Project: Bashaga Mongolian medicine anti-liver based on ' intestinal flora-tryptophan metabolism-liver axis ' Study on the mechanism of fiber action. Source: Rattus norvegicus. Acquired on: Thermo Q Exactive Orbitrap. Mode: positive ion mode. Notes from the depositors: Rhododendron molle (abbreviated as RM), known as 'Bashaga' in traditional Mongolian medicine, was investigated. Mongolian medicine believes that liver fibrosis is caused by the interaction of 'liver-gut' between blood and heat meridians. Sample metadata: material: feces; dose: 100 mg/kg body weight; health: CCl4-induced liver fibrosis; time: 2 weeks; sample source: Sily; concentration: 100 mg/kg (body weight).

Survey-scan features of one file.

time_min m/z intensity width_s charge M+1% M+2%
6.88 183.0805 4.4e7 9 1 15 -
6.88 118.0654 3.9e6 7 - - -
6.88 473.3258 2.6e6 9 1 32 -
7.02 209.1535 3.7e6 11 1 14 -
7.06 427.3568 7.1e7 11 1 31 5
7.06 409.3461 2.0e7 11 1 30 -
7.06 445.3674 8.4e6 9 1 31 -
7.06 219.1743 2.7e6 11 1 16 -
7.09 130.1591 2.2e7 78 - - -
7.09 520.3396 5.8e6 11 1 27 -
7.13 260.0739 6.6e6 9 - - -
7.13 482.3238 3.3e6 11 1 29 -
7.20 478.2925 6.8e6 11 1 22 -
7.20 459.3464 4.2e6 11 1 32 -
7.20 582.3417 2.4e6 11 - - -
7.20 586.3792 2.3e6 15 1 29 -
7.24 441.3359 2.3e7 15 1 31 -
7.24 423.3252 6.5e6 19 1 33 -
7.24 426.3570 3.4e6 10 - - -
7.24 177.1637 3.3e6 10 - - -
7.24 851.6380 3.3e6 6 1 75 -
7.24 415.3195 3.2e6 10 1 37 -
7.27 357.2785 1.3e9 8 1 27 3
7.27 785.5913 3.6e8 8 1 52 15
7.27 339.2679 9.3e7 10 1 25 4
7.27 807.5729 7.6e7 8 1 48 15
7.27 375.2889 3.7e7 8 1 28 4
7.27 415.2812 3.5e7 8 1 29 4
7.27 767.5807 1.8e7 8 1 55 14
7.27 321.2574 1.6e7 8 1 26 -
7.27 215.1793 1.5e7 8 1 19 -
7.27 243.2105 1.4e7 8 1 22 -
7.27 604.3235 8.8e6 10 1 36 9
7.27 229.1949 8.0e6 8 1 23 -
7.27 195.1379 7.5e6 10 1 12 -
7.27 175.1481 6.8e6 8 1 16 -
7.27 247.1691 6.6e6 8 1 19 -
7.27 189.1637 6.5e6 10 1 16 -
7.27 275.2004 5.9e6 8 1 15 -
7.27 161.1324 5.7e6 8 1 16 -
7.27 201.1637 5.5e6 8 1 14 -
7.27 203.1794 5.5e6 10 1 17 -
7.27 221.1534 5.4e6 10 - - -
7.27 135.1168 5.3e6 8 1 9 -
7.27 531.2725 5.1e6 10 1 35 36
7.27 147.1168 5.0e6 8 - - -
7.27 261.1846 4.5e6 8 1 19 -
7.27 133.1012 4.2e6 10 - - -
7.27 839.5103 3.8e6 10 1 42 58
7.27 149.1325 3.6e6 8 - - -
7.27 118.0653 3.6e6 10 - - -
7.27 490.2459 3.4e6 10 1 31 41
7.27 181.1222 3.4e6 8 - - -
7.27 235.1690 3.4e6 8 1 25 -
7.27 121.1014 3.3e6 8 - - -
7.27 263.2003 3.3e6 8 - - -
7.27 608.4185 3.2e6 6 2 72 -
7.27 119.0858 3.0e6 8 - - -
7.27 159.1168 3.0e6 10 - - -
7.27 207.1379 3.0e6 8 1 12 -
7.27 301.2158 2.8e6 8 1 20 -
7.27 146.0600 2.7e6 10 1 10 -
7.27 163.1481 2.6e6 8 - - -
7.27 823.5414 2.4e6 8 1 56 -
7.27 431.2560 2.4e6 8 - - -
7.27 145.1012 2.4e6 10 - - -
7.31 542.3210 7.4e6 8 1 37 -
7.31 357.3083 2.9e6 10 - - -
7.34 520.3395 1.1e7 8 1 27 -
7.34 500.2591 9.4e6 12 1 24 -
7.34 413.2657 8.1e6 11 1 28 -
7.34 783.5756 6.6e6 6 1 58 -
7.34 544.3400 3.8e6 8 1 39 14
7.34 473.2401 3.7e6 12 1 26 31
7.34 566.3207 2.7e6 8 1 24 -
7.34 892.5504 2.3e6 12 1 53 -
7.38 355.2630 2.5e7 9 1 25 -
7.38 373.2733 2.4e7 9 1 24 -
7.38 408.3104 1.3e7 9 1 27 3
7.38 337.2523 4.1e6 9 1 31 12
7.41 427.3568 1.0e7 11 - - -
7.41 149.0961 7.7e6 9 1 9 -
7.41 409.3461 4.7e6 9 1 34 -
7.41 263.1640 3.2e6 9 - - -
7.45 394.2772 2.6e6 11 1 26 -
7.52 457.3309 3.1e7 11 1 32 -
7.52 369.2422 3.2e6 9 1 25 -
7.52 439.3205 2.7e6 11 1 31 -
7.63 401.2871 7.7e6 9 1 21 -
7.63 496.3395 4.5e6 9 1 23 -
7.67 459.3467 2.8e6 9 1 34 -
7.70 237.2212 6.3e6 9 1 18 -
7.70 255.2317 6.1e6 7 1 20 -
7.70 219.2107 2.7e6 9 1 20 -
7.70 351.2527 2.5e6 9 1 20 6
7.74 454.2926 6.8e7 9 1 23 4
7.74 457.3671 3.2e6 9 1 32 -
7.74 476.2747 2.9e6 9 1 20 -
7.74 439.3569 2.8e6 9 1 30 -
7.78 277.2161 2.3e6 13 1 21 -
7.85 371.2942 2.6e7 9 1 26 3
7.92 496.3396 4.3e7 11 1 28 5
7.92 518.3216 3.4e6 9 1 27 -
7.92 300.2717 2.2e6 11 1 19 -
7.92 428.3732 2.2e6 9 1 34 7
7.99 443.3518 3.6e6 11 1 27 -
8.03 279.2317 4.3e6 11 1 19 -
8.03 329.2684 2.7e6 11 1 18 -
8.03 351.2504 2.6e6 9 1 20 -
8.07 522.3552 4.7e6 11 1 29 -
8.07 415.3204 4.1e6 11 1 29 -
8.14 480.3082 1.1e7 9 1 24 4
8.14 439.3202 5.1e6 11 1 27 -
8.21 438.2975 2.2e7 9 1 24 3
8.25 326.2872 2.6e6 15 1 22 -
8.29 365.2683 2.3e6 9 1 22 -
8.32 409.3461 1.5e7 11 1 31 -
8.32 427.3568 1.4e7 9 1 29 4
8.32 522.3551 1.3e7 13 1 28 6
8.32 205.1586 2.8e6 9 - - -
8.32 457.3308 2.4e6 11 1 35 -
8.36 443.3516 3.6e7 9 1 31 5
8.36 425.3409 1.8e7 9 1 31 -
8.36 415.3026 1.1e7 9 1 22 -
8.36 281.2473 9.2e6 11 1 21 -
8.36 235.1691 8.2e6 9 1 14 -
8.39 480.3445 3.4e6 9 1 27 -
8.39 277.2160 2.7e6 17 1 18 -
8.39 249.1847 2.7e6 9 1 16 -
8.50 468.3084 3.5e6 9 1 25 -
8.54 359.2943 3.7e6 9 1 24 -
8.58 263.2369 8.7e6 11 1 19 -
8.58 464.3135 6.5e6 13 1 26 -
8.58 245.2262 2.3e6 11 1 22 -
8.65 409.3310 3.0e6 9 1 24 -
8.69 277.1797 1.1e7 9 1 18 -
8.69 262.1436 4.9e6 9 1 18 -
8.72 453.3183 3.5e6 9 1 31 -
8.76 409.3460 1.0e7 9 1 29 -
8.76 427.3568 6.3e6 9 1 26 -
8.87 383.2942 4.0e6 9 1 30 -
8.90 379.2840 8.8e6 9 1 23 -
8.90 441.3360 5.4e6 9 1 27 -
8.90 459.3466 5.2e6 9 1 31 -
8.90 423.3255 2.7e6 9 1 28 -
8.94 214.2164 3.3e6 11 1 12 -
9.01 515.3187 2.8e6 11 1 23 -
9.05 139.9879 9.3e6 103 - - -
9.05 427.3568 6.4e6 9 1 31 -
9.09 149.0234 3.2e7 11 1 8 -
9.09 279.1589 4.8e6 9 1 17 -
9.09 205.0858 4.2e6 9 - - -
9.09 279.2316 3.5e6 11 1 17 -
9.09 190.0498 2.3e6 9 1 9 -
9.12 469.2923 5.0e6 28 1 32 6
9.16 283.2630 3.2e7 9 1 19 -
9.16 265.2524 2.5e7 9 1 19 -
9.16 247.2419 7.0e6 9 1 22 -
9.20 359.2941 3.2e7 9 1 25 3
9.20 341.2837 6.2e6 9 1 26 -
9.20 483.3443 3.5e6 11 1 33 -
9.27 441.3361 4.8e6 9 1 30 -
9.34 265.2524 7.1e7 9 1 21 2
9.34 283.2630 6.8e7 9 1 19 2
9.34 247.2419 1.6e7 9 1 19 1
9.34 482.3239 1.4e7 9 1 26 4
9.34 398.2197 6.8e6 11 1 21 38
9.34 312.3258 4.9e6 19 1 22 -
9.34 541.3344 3.0e6 9 1 29 -
9.34 439.2462 2.8e6 11 1 21 37
9.34 213.1848 2.4e6 9 - - -
9.34 199.1693 2.3e6 9 - - -
9.34 163.1481 2.2e6 11 - - -
9.41 429.3184 5.3e6 11 1 22 -
9.45 425.3411 1.7e7 9 1 29 -
9.45 407.3306 6.3e6 9 1 30 -
9.45 189.1638 2.3e6 11 1 9 -
9.48 427.3568 4.8e7 9 1 33 5
9.48 409.3462 4.4e7 9 1 30 4
9.48 324.2895 1.0e7 9 1 22 -
9.48 177.1638 8.3e6 11 1 14 -
9.48 391.3357 6.0e6 9 1 32 -
9.48 393.2995 4.6e6 9 1 25 -
9.48 607.4540 2.4e6 11 1 47 -
9.48 245.1899 2.4e6 9 - - -
9.52 365.3049 4.8e6 9 1 27 -
9.52 441.3725 3.2e6 13 1 31 -
9.56 131.5336 2.5e6 107 - - -
9.56 468.3530 2.4e6 11 1 22 -
9.59 110.0204 4.4e6 24 - - -
9.63 139.9879 1.1e7 37 - - -
9.66 299.2579 2.7e7 8 1 20 -
9.66 281.2473 8.1e6 8 1 18 -
9.66 253.2524 7.2e6 11 1 19 -
9.66 371.2942 6.2e6 8 1 28 -
9.66 263.2368 5.6e6 8 1 19 -
9.66 309.2422 2.6e6 8 - - -
9.66 321.2399 2.3e6 8 - - -
9.66 424.3265 2.2e6 8 - - -
9.66 396.2040 2.2e6 11 - - -
9.70 524.3708 1.5e7 11 1 30 5
9.70 441.3289 2.6e6 6 2 50 -
9.70 453.3359 2.5e6 9 - - -
9.77 455.3338 3.5e7 13 1 25 4
9.81 776.5715 2.8e6 11 1 47 14
9.84 441.3724 4.5e7 9 1 31 5
9.84 423.3617 2.8e7 9 1 34 5
9.84 466.3290 9.3e6 9 1 25 -
9.84 732.5454 5.3e6 11 1 43 9
9.88 688.5194 4.9e6 11 1 42 10
9.88 110.0204 4.0e6 9 - - -
9.88 371.3671 2.9e6 58 - - -
9.88 499.3237 2.3e6 9 - - -
9.91 469.3286 6.9e6 9 1 31 -
9.91 429.3359 5.7e6 9 1 27 -
9.91 406.3312 2.5e6 9 1 24 -
9.95 644.4933 5.1e6 11 1 34 9
9.95 237.2211 3.7e6 9 - - -
9.95 255.2316 2.7e6 9 - - -
9.99 269.2473 4.6e6 9 1 19 -
9.99 600.4674 4.5e6 13 1 35 -
9.99 280.2633 3.2e6 13 1 20 -
9.99 269.2837 2.2e6 11 1 20 -
10.02 556.4415 5.1e6 13 1 26 -
10.06 407.3154 6.3e6 9 - - -
10.09 512.4155 4.8e6 9 1 28 -
10.09 468.3894 3.7e6 13 1 24 -
10.09 550.3864 3.2e6 13 1 26 -
10.09 591.3649 2.8e6 9 - - -
10.09 437.3622 2.5e6 26 1 27 -
10.09 569.3833 2.3e6 9 - - -
10.09 425.3412 2.2e6 9 1 35 -
10.13 300.2895 1.2e7 9 1 18 -
10.13 263.2368 4.3e6 9 1 19 -
10.13 337.2733 4.0e6 9 - - -
10.13 355.2839 3.9e6 9 1 25 -
10.13 379.3204 2.8e6 6 - - -
10.17 525.3396 4.4e6 11 1 33 -
10.17 322.2739 4.0e6 9 - - -
10.17 319.2842 2.7e6 11 - - -
10.24 381.3513 3.3e6 35 1 28 -
10.28 439.3571 1.2e7 9 1 32 -
10.28 131.5336 5.6e6 17 - - -
10.28 462.2737 3.8e6 6 1 33 5
10.28 421.3465 3.7e6 9 - - -
10.28 482.3686 3.2e6 11 1 23 -
10.28 506.3928 3.0e6 9 - - -
10.28 484.4108 2.7e6 9 - - -
10.35 141.9834 9.7e6 22 - - -
10.35 313.2735 5.6e6 9 1 23 -
10.35 263.2368 5.1e6 9 - - -
10.35 281.2474 4.1e6 9 1 17 -
10.35 309.2421 4.0e6 13 1 20 -
10.35 438.3424 3.0e6 13 1 7 -
10.35 267.2681 2.4e6 9 - - -
10.38 111.5222 3.6e6 49 - - -
10.42 464.2896 7.5e6 7 1 30 -
10.42 497.3600 4.2e6 11 1 28 -
10.42 442.3076 4.1e6 7 - - -
10.42 331.2241 3.0e6 13 - - -
10.42 457.3674 2.5e6 11 1 28 -
10.42 443.3139 2.4e6 9 - - -
10.46 394.3162 3.3e6 11 1 18 -
10.46 385.3463 2.4e6 9 1 30 -
10.49 326.3051 1.0e7 9 1 20 -
10.49 455.3495 3.4e6 9 1 29 -
10.53 111.0206 4.3e7 51 1 1 6
10.53 139.9879 2.8e7 64 1 5 39
10.53 112.0182 1.7e7 52 - - -
10.53 131.5336 8.4e6 41 - - -
10.53 295.2630 6.0e6 11 1 20 -
10.53 181.0144 5.7e6 67 - - -
10.53 184.9856 4.7e6 86 - - -
10.53 132.5313 3.1e6 49 - - -
10.53 207.0174 2.7e6 52 - - -
10.53 149.0234 2.7e6 58 - - -
10.53 415.3568 2.6e6 11 1 33 -
10.53 156.9907 2.5e6 47 - - -
10.60 451.3179 4.4e6 11 1 31 -
10.60 336.2894 3.1e6 9 - - -
10.60 294.2790 3.0e6 13 1 27 -
10.63 429.3361 3.8e6 13 1 29 -
10.63 427.3570 3.7e6 11 1 28 -
10.63 409.3462 2.8e6 9 1 34 -
10.63 393.2993 2.6e6 11 - - -
10.63 417.2996 2.6e6 9 - - -
10.67 375.3255 1.3e7 11 1 28 -
10.71 256.2633 1.0e7 9 1 17 -
10.71 393.3359 5.1e6 11 1 25 -
10.71 309.2422 3.7e6 9 - - -
10.74 110.0204 3.9e7 51 - - -
10.74 448.2945 8.0e6 9 1 33 -
10.74 182.9852 5.6e6 60 1 4 -
10.74 435.3555 5.1e6 9 1 21 -
10.74 426.3124 3.7e6 6 1 27 -
10.74 338.3414 3.2e6 11 1 27 -
10.74 110.5221 3.1e6 43 - - -
10.74 413.3735 2.8e6 9 1 29 -
10.74 409.3097 2.8e6 9 1 32 -
10.74 469.3286 2.4e6 11 1 37 -
10.74 109.0227 2.3e6 47 - - -
10.78 154.9902 1.4e7 45 1 4 -
10.78 169.9773 3.6e6 51 - - -
10.78 113.9639 3.4e6 47 - - -
10.78 205.0170 2.8e6 51 - - -
10.78 611.4233 2.8e6 19 2 65 -
10.81 589.4101 3.5e6 26 2 74 -
10.81 305.2471 2.8e6 11 - - -
10.85 423.3616 2.2e7 9 1 29 5
10.85 567.3985 8.7e6 15 2 45 -
10.85 441.3724 5.1e6 11 1 30 -
10.85 569.8749 3.2e6 19 2 69 -
10.88 481.3651 3.8e6 34 - - -
10.92 545.3842 8.4e6 26 2 56 -
10.92 547.8620 3.6e6 26 2 70 -
10.92 495.3439 3.1e6 8 - - -
10.95 523.3713 1.2e7 15 2 55 -
10.95 501.3582 8.7e6 26 2 58 -
10.95 525.8490 5.8e6 19 2 60 -
10.95 425.3412 5.5e6 9 - - -
10.95 443.3516 5.5e6 9 1 27 -
10.95 479.8472 2.7e6 26 2 33 -
10.95 778.5298 2.5e6 13 1 42 -
10.95 310.6789 2.3e6 9 - - -
10.99 369.3513 6.6e6 30 1 31 4
10.99 455.3495 5.8e6 8 1 30 31
10.99 503.8358 5.7e6 28 2 50 -
10.99 690.4775 5.0e6 15 1 40 10
10.99 940.6555 4.6e6 21 1 49 20
10.99 646.4514 3.7e6 21 1 38 11
10.99 734.5038 3.6e6 15 1 41 14
10.99 282.2790 2.7e6 8 1 17 -
10.99 478.3051 2.3e6 8 1 49 9
11.03 411.3619 1.5e7 11 1 31 4
11.03 393.3512 9.0e6 9 1 28 -
11.03 256.2633 4.7e6 9 - - -
11.03 602.4257 3.3e6 21 1 40 9
11.03 337.1668 2.6e6 9 - - -
11.10 499.3393 1.4e7 9 1 34 -
11.10 896.6294 6.1e6 26 1 52 15
11.10 459.3465 5.5e6 9 1 31 -
11.10 497.3600 5.2e6 11 1 35 -
11.13 852.6031 7.4e6 21 1 49 14
11.13 479.3454 4.4e6 28 - - -
11.13 501.2975 3.5e6 6 - - -
11.13 621.4691 2.9e6 6 - - -
11.13 857.5585 2.6e6 22 1 51 12
11.17 270.2790 1.2e7 9 1 17 -
11.17 808.5768 6.9e6 22 1 53 13
11.17 764.5506 5.9e6 22 1 43 15
11.17 483.3653 5.1e6 9 - - -
11.17 481.8228 4.1e6 28 2 57 -
11.17 499.3735 3.4e6 13 2 47 -
11.17 813.5321 2.2e6 22 1 46 -
11.20 477.3581 3.5e6 11 2 50 -
11.24 720.5245 4.4e6 22 1 44 11
11.24 369.2972 2.3e6 9 - - -
11.28 297.2786 6.8e7 9 1 21 2
11.28 336.2893 5.7e7 9 1 22 -
11.28 265.2524 1.9e7 9 1 18 -
11.28 247.2418 6.0e6 9 - - -
11.28 283.2629 5.9e6 9 - - -
11.28 315.2891 5.0e6 9 - - -
11.28 676.4986 3.8e6 22 1 40 12
11.28 455.3457 2.2e6 11 2 50 -
11.31 483.3809 6.5e6 6 1 28 -
11.31 848.6293 2.7e6 9 - - -
11.31 632.4727 2.4e6 22 1 36 -
11.35 591.4590 6.8e6 7 1 35 -
11.35 804.6029 5.5e6 9 1 36 14
11.35 146.1176 4.7e6 84 - - -
11.35 569.4771 4.6e6 7 1 33 -
11.35 398.3051 3.2e6 9 - - -
11.38 760.5769 5.1e6 11 1 45 -
11.42 110.0204 1.2e7 15 - - -
11.42 364.3206 2.3e6 6 - - -
11.46 335.2553 1.1e7 9 1 22 -
11.46 313.2734 8.3e6 9 1 22 -
11.46 413.3410 5.9e6 9 1 30 -
11.46 716.5505 5.9e6 11 1 39 11
11.46 299.2578 3.5e6 9 - - -
11.49 672.5245 6.3e6 9 1 42 9
11.53 131.1624 1.0e7 9 - - -
11.53 628.4986 5.8e6 13 1 35 7
11.53 481.3650 3.9e6 21 - - -
11.53 441.3725 2.6e6 15 1 31 -
11.53 423.3618 2.4e6 11 1 39 -
11.56 584.4726 4.8e6 9 1 34 -
11.56 540.4468 3.7e6 11 1 25 -
11.56 483.3081 2.3e6 9 - - -
11.60 328.3207 1.4e7 9 1 21 -
11.64 468.3208 7.4e6 8 1 33 -
11.64 284.2945 6.0e6 8 1 20 -
11.64 446.3387 4.9e6 11 1 27 -
11.67 411.3617 7.1e7 9 1 31 5
11.67 308.2945 1.4e7 9 1 18 -
11.67 393.3512 1.1e7 9 1 32 -
11.67 217.1950 3.6e6 9 - - -
11.67 189.1637 3.1e6 9 - - -
11.71 485.3599 2.6e7 8 1 30 5
